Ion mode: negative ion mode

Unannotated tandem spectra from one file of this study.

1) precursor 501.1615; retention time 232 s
475.158; 0.7
501.162; 100.0

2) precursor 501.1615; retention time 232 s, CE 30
73.098; 20.3
96.857; 19.7
101.058; 21.2
108.018; 23.6
152.009; 97.6
399.090; 26.3
501.160; 100.0

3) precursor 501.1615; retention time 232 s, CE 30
96.857; 100.0
96.864; 52.2
152.008; 50.4
501.159; 51.0

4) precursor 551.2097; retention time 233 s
471.129; 100.0
472.131; 19.0
551.211; 13.0

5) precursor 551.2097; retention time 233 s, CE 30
341.135; 100.0

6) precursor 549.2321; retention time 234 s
549.233; 100.0

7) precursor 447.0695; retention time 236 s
447.070; 100.0

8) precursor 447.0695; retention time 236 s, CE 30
96.861; 17.7
295.022; 29.2
447.069; 100.0

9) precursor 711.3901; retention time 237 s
209.116; 21.7
210.119; 2.0
711.391; 100.0

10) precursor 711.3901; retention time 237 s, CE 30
72.427; 77.4
96.858; 100.0

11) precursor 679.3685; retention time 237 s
679.370; 100.0
679.865; 5.8

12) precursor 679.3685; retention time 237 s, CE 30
679.361; 100.0

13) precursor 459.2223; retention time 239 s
413.216; 54.5
414.218; 11.6
459.223; 100.0

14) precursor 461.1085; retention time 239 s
413.216; 54.5
414.218; 11.6
459.223; 100.0
461.109; 73.1

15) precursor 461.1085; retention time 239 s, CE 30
153.017; 100.0

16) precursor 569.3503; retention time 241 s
523.344; 15.4
524.350; 4.9
569.350; 100.0

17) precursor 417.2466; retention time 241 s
385.126; 8.9
386.128; 1.7
417.247; 100.0

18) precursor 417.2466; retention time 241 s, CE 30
59.012; 38.1
71.011; 96.6
73.027; 23.0
85.027; 34.0
89.022; 26.1
96.863; 18.3
101.022; 65.0
113.021; 47.7
161.043; 35.9
417.246; 100.0

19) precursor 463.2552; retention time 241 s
417.247; 4.4
418.249; 0.9
453.226; 3.0
454.231; 0.5
455.226; 0.8
463.255; 100.0

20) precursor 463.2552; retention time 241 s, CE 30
72.211; 21.7
96.856; 12.8
96.863; 21.7
417.248; 100.0

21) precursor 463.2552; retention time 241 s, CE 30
96.861; 100.0
183.137; 36.2
300.025; 33.6

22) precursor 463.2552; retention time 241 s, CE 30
417.246; 100.0

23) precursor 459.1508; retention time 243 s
371.170; 87.6
372.172; 14.9
413.142; 11.2
415.158; 8.0
459.151; 100.0

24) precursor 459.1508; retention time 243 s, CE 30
59.012; 78.5
72.663; 73.3
96.858; 100.0

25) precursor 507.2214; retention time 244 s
391.195; 14.2
392.199; 3.2
507.222; 100.0

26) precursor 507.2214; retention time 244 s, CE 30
72.196; 56.2
96.862; 100.0
327.141; 47.3

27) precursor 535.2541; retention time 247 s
285.133; 3.1
417.246; 1.6
461.238; 5.3
462.241; 1.3
535.255; 100.0

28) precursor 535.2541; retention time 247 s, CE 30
145.027; 100.0
163.037; 17.7
535.252; 44.0

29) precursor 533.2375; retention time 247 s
533.238; 100.0

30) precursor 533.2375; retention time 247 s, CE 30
72.819; 22.1
96.863; 19.4
145.027; 100.0
533.236; 52.9

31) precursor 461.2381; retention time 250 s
461.238; 100.0

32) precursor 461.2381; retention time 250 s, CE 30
96.860; 39.7
109.027; 20.2
145.027; 23.4
153.016; 100.0

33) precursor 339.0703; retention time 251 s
339.070; 100.0

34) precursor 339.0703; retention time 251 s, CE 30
91.016; 19.6
96.858; 20.1
109.027; 14.4
135.006; 100.0
153.016; 75.9
339.069; 54.1

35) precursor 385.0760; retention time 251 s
339.070; 100.0
340.072; 10.7
385.076; 64.0

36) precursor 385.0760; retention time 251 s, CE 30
339.069; 100.0

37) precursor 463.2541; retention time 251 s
463.254; 100.0

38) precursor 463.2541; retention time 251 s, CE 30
417.246; 100.0

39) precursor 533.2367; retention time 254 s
533.237; 100.0

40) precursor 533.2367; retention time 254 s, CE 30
72.325; 60.5
96.863; 57.4
145.027; 100.0
533.238; 62.6

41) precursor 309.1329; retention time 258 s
309.133; 100.0

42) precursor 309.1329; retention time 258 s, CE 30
59.012; 82.0
204.987; 100.0
205.121; 53.8
224.993; 47.2

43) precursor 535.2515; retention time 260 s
535.252; 100.0

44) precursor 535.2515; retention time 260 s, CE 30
72.194; 45.6
96.860; 74.8
145.027; 100.0
535.256; 40.9

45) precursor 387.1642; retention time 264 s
387.164; 100.0

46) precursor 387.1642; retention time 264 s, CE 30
179.105; 100.0

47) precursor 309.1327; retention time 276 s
309.133; 100.0

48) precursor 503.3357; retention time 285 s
503.336; 100.0

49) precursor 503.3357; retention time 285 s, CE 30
503.335; 100.0

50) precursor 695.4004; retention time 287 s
695.402; 100.0

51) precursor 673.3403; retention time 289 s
673.340; 100.0

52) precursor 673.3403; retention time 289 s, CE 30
96.856; 43.7
96.863; 100.0
209.115; 78.1

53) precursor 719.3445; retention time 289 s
673.340; 100.0
674.341; 31.2
675.344; 6.9
719.344; 99.2

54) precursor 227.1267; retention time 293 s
227.127; 100.0

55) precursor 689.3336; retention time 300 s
671.323; 33.8
672.325; 14.1
673.331; 4.5
689.334; 100.0

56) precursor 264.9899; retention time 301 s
229.007; 5.8
234.997; 5.6
238.993; 30.2
240.989; 18.4
255.004; 10.3
257.003; 5.2
258.999; 9.4
260.995; 16.2
262.993; 7.3
264.990; 100.0

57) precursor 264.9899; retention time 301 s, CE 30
68.994; 60.4
112.983; 100.0

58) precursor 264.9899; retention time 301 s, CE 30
68.993; 43.5
112.982; 100.0

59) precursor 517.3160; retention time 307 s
285.015; 0.7
287.011; 1.9
289.009; 1.1
291.006; 1.3
293.003; 0.8
295.000; 0.8
296.996; 8.7
298.994; 0.8
300.991; 1.1
517.317; 100.0

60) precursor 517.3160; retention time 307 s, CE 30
517.311; 100.0

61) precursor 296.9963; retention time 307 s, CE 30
68.993; 54.5
112.983; 100.0

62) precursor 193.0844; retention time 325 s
193.085; 100.0

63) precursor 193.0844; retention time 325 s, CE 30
90.931; 2.9
193.084; 100.0

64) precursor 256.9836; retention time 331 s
237.013; 3.8
239.011; 2.8
241.008; 6.6
245.002; 5.9
246.998; 11.7
248.997; 4.7
250.993; 4.6
252.989; 4.5
254.986; 2.7
256.984; 100.0

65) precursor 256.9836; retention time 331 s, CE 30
92.993; 100.0
96.860; 39.3
140.994; 57.0
208.981; 81.8
236.977; 92.1

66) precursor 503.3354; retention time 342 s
503.336; 100.0

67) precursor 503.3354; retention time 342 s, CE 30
503.332; 100.0

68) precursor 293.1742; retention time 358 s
293.174; 100.0

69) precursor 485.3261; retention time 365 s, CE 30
72.894; 58.3
96.859; 100.0
485.324; 82.9

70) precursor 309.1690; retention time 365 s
309.169; 100.0

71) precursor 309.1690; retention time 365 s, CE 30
96.858; 64.1
152.081; 23.4
209.152; 52.0
309.168; 100.0

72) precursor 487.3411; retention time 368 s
487.341; 100.0

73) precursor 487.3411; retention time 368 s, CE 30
487.338; 100.0

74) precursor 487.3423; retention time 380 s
487.343; 100.0

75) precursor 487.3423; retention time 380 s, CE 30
487.340; 100.0

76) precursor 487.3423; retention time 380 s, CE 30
96.860; 30.8
487.337; 100.0

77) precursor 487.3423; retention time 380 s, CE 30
96.862; 48.2
487.342; 100.0

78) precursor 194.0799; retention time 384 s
194.080; 100.0

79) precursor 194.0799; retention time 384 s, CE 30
179.055; 2.0
194.080; 100.0

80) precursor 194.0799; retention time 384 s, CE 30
179.055; 2.3
194.080; 100.0

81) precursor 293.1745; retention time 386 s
293.175; 100.0

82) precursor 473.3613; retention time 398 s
439.351; 18.7
440.355; 3.9
473.361; 100.0

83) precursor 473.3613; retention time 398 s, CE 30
96.861; 59.0
473.359; 100.0

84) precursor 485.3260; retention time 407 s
485.326; 100.0

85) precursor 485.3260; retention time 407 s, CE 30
485.325; 100.0

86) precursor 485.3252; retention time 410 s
485.326; 100.0

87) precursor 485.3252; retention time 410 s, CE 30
96.860; 97.2
485.322; 100.0

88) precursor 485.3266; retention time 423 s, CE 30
485.323; 100.0

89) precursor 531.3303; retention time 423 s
485.327; 100.0
486.329; 29.9
531.331; 15.6

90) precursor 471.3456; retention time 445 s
471.346; 100.0

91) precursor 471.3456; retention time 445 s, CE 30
471.343; 100.0

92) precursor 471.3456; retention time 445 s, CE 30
471.346; 100.0

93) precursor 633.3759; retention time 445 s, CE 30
633.373; 100.0

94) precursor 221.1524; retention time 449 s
221.152; 100.0

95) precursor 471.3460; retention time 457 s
471.346; 100.0

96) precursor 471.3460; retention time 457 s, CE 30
471.342; 100.0

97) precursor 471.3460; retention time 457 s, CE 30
471.344; 100.0

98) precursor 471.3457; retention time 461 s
471.346; 100.0

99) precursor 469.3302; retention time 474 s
469.330; 100.0

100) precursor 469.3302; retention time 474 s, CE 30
469.331; 100.0

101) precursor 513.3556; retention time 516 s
513.356; 100.0

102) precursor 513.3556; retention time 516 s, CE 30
96.860; 39.0
513.354; 100.0

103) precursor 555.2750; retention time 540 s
134.892; 100.0
135.892; 8.8
136.889; 25.4
455.350; 73.2
456.354; 19.7
501.356; 31.0
502.360; 10.4
523.337; 16.6
524.341; 6.2
555.275; 72.2

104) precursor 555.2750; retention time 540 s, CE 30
72.384; 74.1
96.858; 100.0

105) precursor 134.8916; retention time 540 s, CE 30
99.923; 2.6
134.892; 100.0

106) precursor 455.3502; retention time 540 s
134.892; 100.0
135.892; 8.8
136.889; 25.4
455.350; 73.2

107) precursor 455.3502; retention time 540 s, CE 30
455.351; 100.0

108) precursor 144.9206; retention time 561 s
142.926; 2.6
144.921; 100.0

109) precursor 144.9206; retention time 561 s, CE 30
100.931; 17.4
115.918; 100.0

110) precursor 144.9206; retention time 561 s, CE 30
100.931; 24.4
115.918; 100.0

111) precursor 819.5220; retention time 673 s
816.519; 2.3
817.525; 1.0
819.524; 100.0
